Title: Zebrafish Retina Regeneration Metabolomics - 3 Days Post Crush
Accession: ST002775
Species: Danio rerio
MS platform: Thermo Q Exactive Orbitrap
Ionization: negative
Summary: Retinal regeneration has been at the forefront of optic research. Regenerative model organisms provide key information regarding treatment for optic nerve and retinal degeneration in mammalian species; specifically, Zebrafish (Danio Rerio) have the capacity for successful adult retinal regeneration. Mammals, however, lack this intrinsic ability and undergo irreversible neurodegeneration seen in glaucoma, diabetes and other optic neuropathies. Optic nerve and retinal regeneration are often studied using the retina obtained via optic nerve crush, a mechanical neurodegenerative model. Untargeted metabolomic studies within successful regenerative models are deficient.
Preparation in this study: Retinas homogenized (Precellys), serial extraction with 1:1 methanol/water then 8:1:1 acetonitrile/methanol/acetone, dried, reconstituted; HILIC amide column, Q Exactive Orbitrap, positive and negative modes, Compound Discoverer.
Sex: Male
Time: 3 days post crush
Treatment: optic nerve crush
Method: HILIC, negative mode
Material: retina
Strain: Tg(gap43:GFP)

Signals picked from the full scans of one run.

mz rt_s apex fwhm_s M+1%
235.954 439 6.1e5 6 -
370.870 439 6.1e5 7 23
273.884 439 5.9e5 8 8
292.947 439 5.1e5 9 -
173.957 439 4.7e5 9 17
311.902 439 4.5e5 7 -
234.922 439 4.1e5 7 -
257.975 439 4.1e5 6 -
288.910 439 4.0e5 6 -
262.990 439 3.5e5 6 -
174.954 439 3.2e5 10 -
312.900 439 3.0e5 8 20
209.934 439 2.9e5 8 15
313.932 439 2.6e5 4 -
290.894 439 2.2e5 6 -
274.881 439 1.9e5 8 -
293.892 439 1.8e5 9 -
305.012 439 1.7e5 8 -
428.839 439 1.6e5 6 -
314.928 439 1.5e5 7 34
287.912 439 1.5e5 5 -
270.889 439 1.5e5 12 -
368.872 439 1.5e5 6 -
364.890 439 1.5e5 5 -
328.028 439 1.4e5 8 -
319.028 439 1.3e5 8 -
294.889 439 1.2e5 8 -
370.924 439 1.2e5 7 -
256.962 439 1.1e5 9 -
293.946 439 1.0e5 7 -
374.896 439 1.0e5 7 -
335.953 439 9.9e4 4 -
430.837 439 9.4e4 7 -
259.105 439 8.4e4 6 -
246.959 439 8.2e4 5 -
185.012 439 7.9e4 12 -
212.929 439 7.4e4 6 -
348.867 439 7.3e4 6 -
194.910 439 6.8e4 19 -
196.994 439 6.5e4 13 -
273.892 440 2.2e5 14 -
164.038 440 9.0e4 14 -
247.094 441 8.1e5 4 -
217.083 441 6.7e5 4 -
628.058 441 5.7e5 5 -
130.956 441 2.5e5 42 -
218.078 441 2.1e5 6 -
364.986 441 7.2e4 10 -
302.534 442 5.9e5 4 -
326.962 442 3.9e5 7 -
365.042 442 3.5e5 6 -
285.074 442 3.2e5 4 -
344.972 442 1.9e5 6 -
401.007 442 9.8e4 5 -
362.929 442 9.7e4 6 -
748.018 442 7.6e4 4 -
318.060 442 7.2e4 5 -
188.962 443 1.2e6 8 -
248.984 443 9.3e5 8 -
306.990 443 3.4e5 9 -
188.067 443 2.6e5 6 -
298.070 443 2.1e5 9 -
212.963 443 2.1e5 8 -
401.061 443 1.2e5 4 -
384.968 443 9.0e4 7 -
445.982 443 8.9e4 8 -
268.938 443 8.7e4 9 -
270.932 445 8.4e5 10 -
210.911 445 7.2e5 13 -
138.979 445 1.5e5 12 -
343.021 445 1.2e5 8 -
288.889 445 1.2e5 18 -
480.114 445 1.2e5 8 -
267.073 445 1.2e5 14 -
401.027 445 8.7e4 8 -
211.911 445 8.7e4 13 -
422.956 445 7.7e4 9 -
446.966 445 7.3e4 8 -
244.023 446 4.8e5 10 -
101.023 446 3.8e5 71 -
176.951 446 2.3e5 9 -
421.007 446 1.8e5 9 -
270.936 446 1.5e5 9 -
384.034 446 9.7e4 10 -
118.998 446 7.3e4 48 -
328.897 446 7.3e4 8 -
536.140 447 1.2e6 4 -
444.034 447 2.3e5 10 -
254.921 447 1.6e5 9 -
461.977 447 1.4e5 8 -
386.957 447 1.1e5 6 -
318.077 447 1.1e5 4 -
482.011 447 1.0e5 12 -
229.023 447 9.7e4 7 -
760.081 447 6.9e4 8 -
268.984 448 1.2e6 8 -
326.990 448 5.7e5 8 -
208.962 448 4.1e5 8 -
328.951 448 3.8e5 8 -
328.938 448 2.7e5 10 -
662.104 448 2.2e5 10 39
168.990 448 2.1e5 12 -
445.018 448 1.6e5 9 -
318.047 448 1.2e5 6 -
235.914 448 1.2e5 9 -
174.942 448 1.0e5 5 -
271.932 448 7.8e4 10 -
440.029 448 7.1e4 8 -
330.871 448 6.9e4 24 -
363.034 448 6.7e4 6 -
363.049 448 6.7e4 10 -
78.958 449 1.1e6 31 -
406.077 449 6.1e5 8 14
176.943 449 4.4e5 10 -
135.029 449 3.9e5 13 -
336.888 449 3.6e5 34 -
460.029 449 3.1e5 8 -
213.908 449 2.7e5 62 -
268.930 449 2.6e5 8 -
121.040 449 2.2e5 122 -
98.973 449 1.6e5 30 -
252.040 449 1.4e5 10 -
301.034 449 9.2e4 7 -
280.036 449 7.7e4 54 -
218.140 449 7.2e4 8 -
265.930 449 7.0e4 7 -
314.881 450 1.4e6 6 -
234.914 450 1.2e6 9 -
178.884 450 1.1e6 23 -
292.924 450 8.8e5 7 -
236.903 450 7.1e5 8 -
175.946 450 7.0e5 10 -
352.850 450 6.9e5 24 22
275.873 450 5.7e5 22 14
330.903 450 4.5e5 9 -
334.881 450 4.2e5 7 -
312.892 450 4.2e5 9 -
302.053 450 3.9e5 12 14
198.893 450 3.5e5 22 -
272.925 450 2.8e5 7 -
198.983 450 2.6e5 10 -
253.924 450 2.5e5 9 26
255.913 450 2.3e5 6 -
332.892 450 2.0e5 7 -
348.913 450 1.8e5 10 -
374.848 450 1.8e5 6 -
272.879 450 1.6e5 23 -
183.934 450 1.5e5 44 -
256.911 450 1.5e5 6 -
315.880 450 1.4e5 6 -
394.847 450 1.4e5 5 -
434.865 450 1.4e5 10 -
179.884 450 1.3e5 8 -
296.870 450 1.3e5 6 -
156.936 450 1.2e5 8 -
350.902 450 1.1e5 6 -
276.870 450 1.0e5 25 -
456.847 450 9.2e4 8 -
256.918 450 9.1e4 6 -
316.878 450 8.2e4 6 -
439.087 450 7.6e4 8 -
256.862 450 7.5e4 10 -
158.925 450 7.1e4 6 -
388.918 450 7.0e4 7 -
599.196 450 7.0e4 8 -
390.870 450 6.9e4 8 -
408.025 450 6.7e4 32 -
314.906 451 5.4e5 22 -
198.918 451 2.6e5 10 -
288.998 451 2.2e5 9 -
412.883 451 2.1e5 12 -
392.859 451 1.7e5 6 -
203.067 451 1.3e5 4 -
352.891 451 1.2e5 6 -
88.987 451 1.1e5 59 -
334.840 451 8.8e4 20 -
349.842 451 8.2e4 24 -
447.819 451 7.9e4 19 -
532.842 451 7.4e4 10 -
276.896 451 7.2e4 10 -
136.107 452 9.9e5 10 -
268.975 453 4.5e5 6 -
326.980 453 3.1e5 6 -
296.821 453 2.0e5 19 19
254.959 453 1.4e5 49 -
332.882 453 1.3e5 6 -
254.904 454 8.5e5 6 -
216.910 454 8.2e5 4 -
288.988 454 7.7e5 5 -
216.919 454 6.8e5 4 -
272.915 454 5.7e5 6 -
196.932 454 5.3e5 4 -
418.031 454 3.8e5 6 -
197.885 454 3.3e5 4 -
97.958 454 3.3e5 5 -
178.963 454 3.0e5 4 -
294.863 454 2.8e5 4 -
175.937 454 2.6e5 5 -
314.897 454 2.3e5 4 -
238.901 454 2.1e5 5 -
